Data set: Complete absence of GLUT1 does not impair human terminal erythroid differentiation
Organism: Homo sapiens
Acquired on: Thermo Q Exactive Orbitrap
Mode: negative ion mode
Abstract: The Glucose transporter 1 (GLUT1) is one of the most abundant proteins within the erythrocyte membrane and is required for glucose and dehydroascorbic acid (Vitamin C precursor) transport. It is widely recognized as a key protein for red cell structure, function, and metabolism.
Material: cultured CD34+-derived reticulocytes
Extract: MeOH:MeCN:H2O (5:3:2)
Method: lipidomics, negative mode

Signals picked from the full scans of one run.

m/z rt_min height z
245.1395 4.45 2.4e4 -
211.1084 4.45 2.1e4 -
695.3004 4.45 1.9e4 -
213.9635 4.45 1.7e4 -
299.0443 4.45 1.6e4 -
313.2024 4.45 1.4e4 -
501.2058 4.46 7.7e4 -
477.2139 4.46 7.4e4 -
489.2499 4.46 5.7e4 1
397.3326 4.46 2.4e4 -
875.1467 4.46 2.2e4 -
204.9241 4.46 1.4e4 -
312.1726 4.47 3.2e4 -
398.1159 4.47 2.1e4 -
158.0813 4.47 1.4e4 -
145.8643 4.47 3.8e4 -
165.0582 4.47 3.3e4 -
417.2133 4.47 2.5e4 -
285.1346 4.47 2.5e4 -
179.0740 4.47 2.1e4 -
299.2231 4.47 1.9e4 -
381.3741 4.47 1.5e4 -
288.0309 4.48 1.5e5 -
217.1078 4.48 3.3e4 -
502.2092 4.48 2.9e4 -
467.1238 4.48 2.1e4 -
255.1603 4.48 1.9e4 -
269.1034 4.48 1.8e4 -
317.1971 4.48 1.7e4 -
229.0716 4.48 1.6e4 -
786.6744 4.48 1.6e4 -
243.1602 4.49 3.9e4 -
373.1873 4.49 3.5e4 -
215.1285 4.49 3.1e4 -
415.1981 4.49 2.3e4 -
361.1873 4.49 1.6e4 -
311.1691 4.50 1.5e5 -
206.9741 4.50 5.3e4 -
241.1082 4.50 5.0e4 -
257.1396 4.50 4.3e4 -
403.1980 4.50 2.8e4 -
459.2246 4.50 1.8e4 -
141.0910 4.50 1.4e4 -
183.0364 4.50 1.3e5 -
279.0642 4.50 4.7e4 -
181.0533 4.50 3.9e4 -
145.8643 4.50 3.8e4 -
243.8945 4.50 3.3e4 -
423.3848 4.50 1.8e4 -
207.0698 4.50 1.5e4 -
255.1241 4.51 2.8e4 -
355.1768 4.51 2.0e4 -
251.1290 4.51 1.7e4 -
287.1865 4.51 1.6e4 -
297.1533 4.52 6.1e4 -
283.1555 4.52 2.6e4 -
371.0662 4.52 2.2e4 -
308.0070 4.52 1.8e4 -
302.1479 4.52 1.8e4 -
459.2604 4.52 1.7e4 -
353.1993 4.52 1.6e4 -
375.1816 4.53 7.8e4 -
327.1453 4.53 2.3e4 -
431.1935 4.53 2.0e4 -
294.7088 4.53 1.4e4 -
166.9929 4.53 7.0e4 -
137.0266 4.53 4.6e4 -
257.1759 4.53 2.8e4 -
341.2334 4.53 2.1e4 -
247.8989 4.53 1.7e4 -
245.9836 4.53 1.7e4 -
490.2538 4.53 1.6e4 -
145.8644 4.54 4.1e4 -
283.1192 4.54 2.6e4 -
341.1969 4.54 2.2e4 -
738.5090 4.54 2.0e4 -
227.9729 4.54 2.0e4 -
393.9447 4.54 1.9e4 -
211.1700 4.54 1.7e4 -
331.1766 4.55 2.8e4 -
287.1504 4.55 2.6e4 -
291.1605 4.55 2.0e4 -
761.5582 4.55 1.7e4 -
265.9472 4.56 5.7e4 -
317.1245 4.56 2.4e4 -
1157.1701 4.56 2.2e4 -
255.0877 4.56 2.1e4 -
306.1352 4.56 1.5e4 -
313.2022 4.56 1.4e4 -
187.0606 4.56 3.2e4 -
333.1560 4.56 2.0e4 -
265.1483 4.57 1.1e5 -
387.2030 4.57 3.1e4 -
455.1660 4.57 2.8e4 -
401.1822 4.57 2.4e4 -
376.1854 4.57 2.3e4 -
341.2700 4.57 2.0e4 -
478.2167 4.57 1.9e4 -
642.5756 4.57 1.7e4 -
267.1604 4.57 1.7e4 -
161.0446 4.57 1.6e4 -
241.0563 4.57 1.6e4 -
303.1450 4.57 1.5e4 -
357.2286 4.57 1.4e4 -
453.1691 4.58 8.1e4 -
391.2864 4.58 4.0e4 -
326.1881 4.58 3.5e4 -
701.3340 4.58 2.8e4 -
327.2545 4.58 2.4e4 -
371.1717 4.58 2.4e4 -
473.2395 4.58 2.1e4 -
325.1663 4.58 1.7e4 -
223.9844 4.58 1.7e4 -
413.1551 4.58 1.4e5 -
331.1404 4.58 3.2e4 -
389.1824 4.58 2.7e4 -
277.1447 4.58 2.5e4 -
381.3379 4.58 2.3e4 -
761.3912 4.58 2.2e4 -
320.9973 4.58 2.1e4 -
325.3113 4.58 1.7e4 -
337.0230 4.58 1.7e4 -
744.1412 4.58 1.7e4 -
141.0910 4.58 1.5e4 -
277.0671 4.59 1.3e5 -
339.2907 4.59 2.7e4 -
311.2231 4.59 2.0e4 -
234.1579 4.59 1.9e4 -
355.2859 4.59 1.8e4 -
288.9952 4.60 7.1e4 -
317.1608 4.60 4.0e4 -
267.1239 4.60 1.9e4 -
467.1237 4.60 1.7e4 -
289.9921 4.60 1.7e4 -
337.2369 4.60 1.7e4 -
311.1504 4.60 1.6e4 -
329.1245 4.60 1.6e4 -
343.1404 4.61 2.4e4 -
335.0262 4.61 2.3e4 -
375.2020 4.61 1.7e4 -
153.1023 4.61 1.7e4 -
285.0983 4.61 1.6e4 -
297.1710 4.61 1.6e4 -
227.1076 4.61 4.9e4 -
527.2565 4.61 2.6e4 -
243.0874 4.61 2.3e4 -
299.1140 4.61 2.2e4 -
373.0938 4.62 2.8e4 -
429.1244 4.62 2.0e4 -
478.2532 4.63 1.1e5 -
447.1347 4.63 3.7e4 -
327.1814 4.63 2.7e4 -
298.2471 4.63 1.9e4 -
341.1738 4.63 1.8e4 -
369.1923 4.63 1.7e4 -
876.1462 4.63 1.6e4 -
453.3956 4.63 1.5e4 -
173.8305 4.63 1.4e4 -
248.8178 4.63 1.4e4 -
399.2394 4.64 1.9e4 -
264.9501 4.64 1.7e4 -
381.3743 4.64 1.5e4 -
766.5393 4.64 1.3e4 -
195.1021 4.64 1.3e4 -
567.2976 4.65 3.5e4 -
490.2532 4.65 2.0e4 -
289.0318 4.65 1.9e4 -
375.1665 4.65 1.8e4 -
251.1290 4.65 1.7e4 -
399.2028 4.65 1.6e4 -
186.1130 4.65 1.4e4 -
229.1080 4.66 3.7e4 -
413.2186 4.66 1.9e4 -
140.0706 4.66 1.7e4 -
417.3228 4.66 2.3e4 -
285.1710 4.66 2.1e4 -
269.1034 4.66 1.5e4 -
229.1808 4.66 1.4e4 -
253.1809 4.66 1.4e4 -
315.1815 4.67 3.2e4 -
454.1723 4.67 2.5e4 -
245.9837 4.67 1.9e4 -
362.0449 4.68 2.1e4 -
227.0227 4.68 1.7e4 -
373.2234 4.68 1.7e4 -
471.2609 4.68 1.7e4 -
216.9005 4.68 1.6e4 -
383.2808 4.68 1.5e4 -
211.9528 4.69 4.4e4 -
431.2292 4.69 2.9e4 -
297.1346 4.69 2.0e4 -
139.0753 4.69 1.4e4 -
246.8954 4.69 3.0e4 -
440.1047 4.69 1.7e4 -
248.8178 4.69 1.6e4 -
198.9072 4.70 1.8e5 -
247.8923 4.70 1.1e5 -
200.9042 4.70 6.5e4 -
195.8506 4.70 2.4e4 -
229.0716 4.70 1.9e4 -
